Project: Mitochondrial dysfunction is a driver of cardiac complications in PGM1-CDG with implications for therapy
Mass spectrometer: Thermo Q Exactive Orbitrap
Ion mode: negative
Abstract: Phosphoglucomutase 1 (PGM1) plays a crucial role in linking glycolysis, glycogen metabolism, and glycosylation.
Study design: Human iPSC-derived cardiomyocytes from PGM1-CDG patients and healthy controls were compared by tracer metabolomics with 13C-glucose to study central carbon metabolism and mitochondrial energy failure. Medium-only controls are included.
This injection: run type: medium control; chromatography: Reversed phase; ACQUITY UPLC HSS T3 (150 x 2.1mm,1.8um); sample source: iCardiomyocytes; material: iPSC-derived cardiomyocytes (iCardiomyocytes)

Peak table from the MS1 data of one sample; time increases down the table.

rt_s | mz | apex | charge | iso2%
1880 | 460.318 | 4.4e5 | - | -
1880 | 332.259 | 4.0e5 | - | -
1881 | 455.385 | 1.0e7 | 1 | 4
1881 | 253.365 | 2.9e6 | - | -
1881 | 395.364 | 1.5e6 | 1 | -
1881 | 431.341 | 1.0e6 | 1 | 32
1881 | 341.280 | 7.7e5 | 1 | -
1881 | 556.434 | 7.6e5 | 1 | -
1881 | 532.389 | 5.0e5 | - | -
1881 | 472.376 | 3.8e5 | - | -
1881 | 341.269 | 3.7e5 | - | -
1881 | 238.218 | 7.5e5 | 1 | -
1882 | 363.277 | 4.0e5 | - | -
1883 | 267.244 | 2.0e6 | 1 | -
1883 | 270.399 | 1.8e6 | 1 | -
1883 | 327.301 | 6.5e5 | - | -
1884 | 130.944 | 9.0e6 | - | -
1884 | 387.322 | 5.7e6 | 1 | 2
1884 | 269.393 | 5.0e5 | - | -
1885 | 467.349 | 1.0e6 | - | -
1885 | 433.320 | 5.0e5 | - | -
1886 | 346.286 | 7.2e5 | - | -
1887 | 475.354 | 4.8e5 | 1 | -
1887 | 212.080 | 3.7e5 | - | -
1888 | 170.119 | 2.6e6 | 1 | -
1888 | 394.352 | 7.2e5 | - | -
1888 | 196.171 | 6.7e5 | - | -
1888 | 388.306 | 4.0e5 | - | -
1889 | 462.333 | 6.5e6 | 1 | 4
1889 | 402.312 | 4.3e6 | 1 | 3
1889 | 407.328 | 9.9e5 | - | -
1889 | 438.289 | 4.9e5 | 1 | 34
1889 | 518.370 | 4.7e5 | - | -
1890 | 241.217 | 3.7e6 | 1 | -
1890 | 369.275 | 1.3e6 | 1 | -
1890 | 469.438 | 5.6e5 | 1 | -
1891 | 326.269 | 1.8e6 | - | -
1891 | 386.291 | 1.3e6 | 1 | -
1891 | 498.355 | 4.5e5 | 1 | -
1891 | 130.944 | 1.0e7 | - | -
1892 | 346.286 | 8.1e5 | - | -
1892 | 327.273 | 3.7e5 | - | -
1893 | 425.338 | 1.1e6 | - | -
1895 | 337.285 | 2.7e6 | 1 | -
1895 | 457.365 | 2.6e6 | 1 | -
1895 | 510.428 | 4.3e5 | - | -
1895 | 335.270 | 1.3e6 | 1 | -
1896 | 481.401 | 1.3e6 | 1 | -
1896 | 409.343 | 5.7e5 | 1 | -
1896 | 469.365 | 2.0e6 | 1 | -
1896 | 283.239 | 1.4e6 | 1 | -
1896 | 414.333 | 1.2e6 | 1 | -
1897 | 346.286 | 8.0e5 | - | -
1897 | 354.312 | 4.8e5 | 1 | -
1898 | 212.080 | 4.2e5 | - | -
1898 | 456.417 | 3.7e5 | - | -
1899 | 484.376 | 5.4e5 | 1 | -
1899 | 611.508 | 5.1e5 | 1 | -
1902 | 346.285 | 8.8e5 | - | -
1902 | 427.318 | 3.8e5 | - | -
1902 | 393.294 | 3.7e5 | - | -
1903 | 471.380 | 5.0e5 | 1 | -
1903 | 212.070 | 4.6e5 | - | -
1903 | 459.380 | 1.0e6 | 1 | -
1905 | 413.290 | 1.3e6 | 1 | -
1905 | 711.306 | 5.2e5 | 1 | -
1905 | 393.293 | 4.2e5 | - | -
1905 | 695.311 | 1.1e7 | 1 | 8
1905 | 77.260 | 3.9e5 | - | -
1906 | 393.285 | 8.1e5 | - | -
1909 | 279.243 | 1.1e6 | 1 | -
1909 | 346.285 | 9.0e5 | - | -
1909 | 447.344 | 5.0e5 | 1 | -
1910 | 239.059 | 7.2e5 | - | -
1910 | 354.264 | 5.2e5 | 1 | -
1910 | 419.319 | 4.3e5 | - | -
1910 | 267.233 | 3.8e5 | - | -
1910 | 393.294 | 3.7e5 | - | -
1911 | 355.295 | 4.8e6 | 1 | -
1911 | 212.070 | 4.9e5 | - | -
1911 | 419.283 | 3.8e5 | - | -
1912 | 346.285 | 9.4e5 | - | -
1913 | 445.320 | 3.9e5 | - | -
1913 | 381.348 | 1.5e6 | 1 | -
1913 | 441.370 | 1.3e6 | 1 | -
1913 | 441.333 | 3.7e5 | 1 | -
1914 | 583.353 | 1.0e6 | - | -
1914 | 487.375 | 9.6e5 | 1 | -
1914 | 346.286 | 9.5e5 | - | -
1914 | 417.325 | 3.8e5 | - | -
1916 | 159.122 | 6.6e5 | - | -
1916 | 314.269 | 5.4e5 | 1 | -
1916 | 130.944 | 9.1e6 | - | -
1918 | 486.391 | 1.1e6 | 1 | -
1918 | 455.422 | 7.2e5 | 1 | -
1919 | 87.009 | 2.3e6 | - | -
1919 | 426.370 | 5.8e5 | 1 | -
1919 | 299.270 | 4.2e5 | - | -
1920 | 254.371 | 3.9e6 | - | -
1920 | 457.401 | 2.4e6 | 1 | -
1920 | 130.944 | 9.3e6 | - | -
1920 | 331.267 | 7.0e6 | - | -
1920 | 286.427 | 4.4e6 | 1 | -
1920 | 572.436 | 4.4e5 | - | -
1921 | 447.443 | 4.0e5 | 1 | -
1921 | 393.348 | 3.7e6 | 1 | -
1921 | 453.370 | 1.3e6 | 1 | -
1921 | 285.421 | 1.3e6 | - | -
1922 | 439.318 | 2.3e6 | 1 | -
1922 | 332.270 | 1.2e6 | - | -
1922 | 346.285 | 9.0e5 | - | -
1923 | 87.009 | 2.3e6 | - | -
1923 | 328.285 | 4.7e5 | - | -
1924 | 473.360 | 7.2e5 | 1 | -
1924 | 427.354 | 5.3e5 | - | -
1924 | 130.944 | 1.0e7 | - | -
1924 | 158.119 | 7.5e6 | - | -
1924 | 254.371 | 3.8e6 | - | -
1924 | 108.996 | 1.7e6 | - | -
1924 | 536.443 | 4.6e5 | 1 | -
1925 | 256.236 | 9.6e6 | - | -
1925 | 337.321 | 5.2e6 | 1 | -
1925 | 212.080 | 3.7e5 | - | -
1925 | 397.343 | 9.0e5 | 1 | -
1925 | 393.293 | 4.1e5 | - | -
1926 | 492.381 | 4.3e5 | - | -
1927 | 257.239 | 1.5e6 | - | -
1927 | 212.070 | 4.4e5 | - | -
1928 | 511.474 | 1.5e6 | 1 | -
1928 | 601.524 | 1.2e6 | 1 | -
1928 | 443.385 | 8.7e5 | - | -
1928 | 315.253 | 5.5e5 | - | -
1928 | 284.259 | 4.5e5 | - | -
1929 | 587.508 | 3.5e6 | 1 | 7
1929 | 337.235 | 9.7e5 | 1 | -
1929 | 701.593 | 7.0e5 | 1 | -
1929 | 414.358 | 4.0e5 | - | -
1930 | 558.402 | 4.9e5 | - | -
1931 | 523.376 | 1.4e6 | 1 | -
1931 | 526.459 | 8.3e5 | 1 | -
1932 | 690.283 | 7.1e5 | - | -
1932 | 499.331 | 6.6e5 | 1 | -
1932 | 212.080 | 4.1e5 | - | -
1933 | 130.944 | 1.0e7 | 1 | -
1933 | 346.285 | 8.0e5 | - | -
1933 | 539.370 | 7.0e5 | 1 | -
1934 | 425.338 | 9.4e5 | 1 | -
1934 | 492.406 | 3.7e5 | - | -
1935 | 532.386 | 1.1e6 | 1 | -
1935 | 212.070 | 4.6e5 | - | -
1936 | 326.269 | 9.3e5 | 1 | -
1938 | 130.944 | 9.6e6 | - | -
1939 | 75.009 | 7.9e5 | - | -
1940 | 346.285 | 8.0e5 | - | -
1941 | 568.506 | 4.1e5 | 1 | -
1942 | 210.150 | 5.0e6 | - | -
1942 | 432.385 | 1.1e6 | 1 | -
1943 | 75.009 | 7.6e5 | - | -
1943 | 417.333 | 7.3e5 | 1 | -
1944 | 346.285 | 9.5e5 | - | -
1945 | 130.944 | 8.0e6 | - | -
1945 | 339.301 | 8.8e5 | 1 | -
1945 | 75.009 | 6.9e5 | - | -
1947 | 531.475 | 7.5e5 | 1 | -
1948 | 536.443 | 6.3e5 | 1 | -
1948 | 613.524 | 4.5e5 | 1 | -
1949 | 469.438 | 6.4e5 | 1 | -
1949 | 212.070 | 4.1e5 | - | -
1949 | 130.944 | 8.9e6 | - | -
1949 | 254.371 | 2.8e6 | - | -
1950 | 457.401 | 1.0e7 | 1 | 4
1950 | 210.150 | 5.1e6 | - | -
1950 | 469.401 | 2.0e6 | 1 | -
1950 | 299.270 | 9.6e5 | - | -
1950 | 75.009 | 7.2e5 | - | -
1950 | 325.322 | 7.2e5 | 1 | -
1950 | 212.080 | 4.5e5 | - | -
1950 | 433.356 | 6.4e5 | - | -
1950 | 473.396 | 4.6e5 | 1 | -
1951 | 401.338 | 2.1e6 | 1 | -
1951 | 346.285 | 8.8e5 | - | -
1951 | 441.333 | 3.7e5 | - | -
1952 | 341.316 | 1.5e6 | 1 | -
1952 | 212.070 | 4.4e5 | - | -
1953 | 75.009 | 7.3e5 | - | -
1953 | 212.070 | 4.6e5 | - | -
1953 | 323.306 | 3.6e5 | - | -
1953 | 438.359 | 4.3e6 | 1 | 4
1953 | 463.328 | 1.1e6 | - | -
1953 | 393.294 | 4.1e5 | - | -
1954 | 378.337 | 1.4e6 | 1 | -
1954 | 534.464 | 1.1e6 | 1 | -
1956 | 455.422 | 1.3e6 | 1 | -
1956 | 346.285 | 1.0e6 | - | -
1956 | 98.061 | 4.4e5 | - | -
1956 | 353.316 | 4.9e6 | 1 | 3
1956 | 415.306 | 1.1e6 | 1 | -
1956 | 454.354 | 7.6e5 | - | -
1957 | 394.332 | 8.5e5 | 1 | -
1957 | 329.199 | 6.3e5 | 1 | -
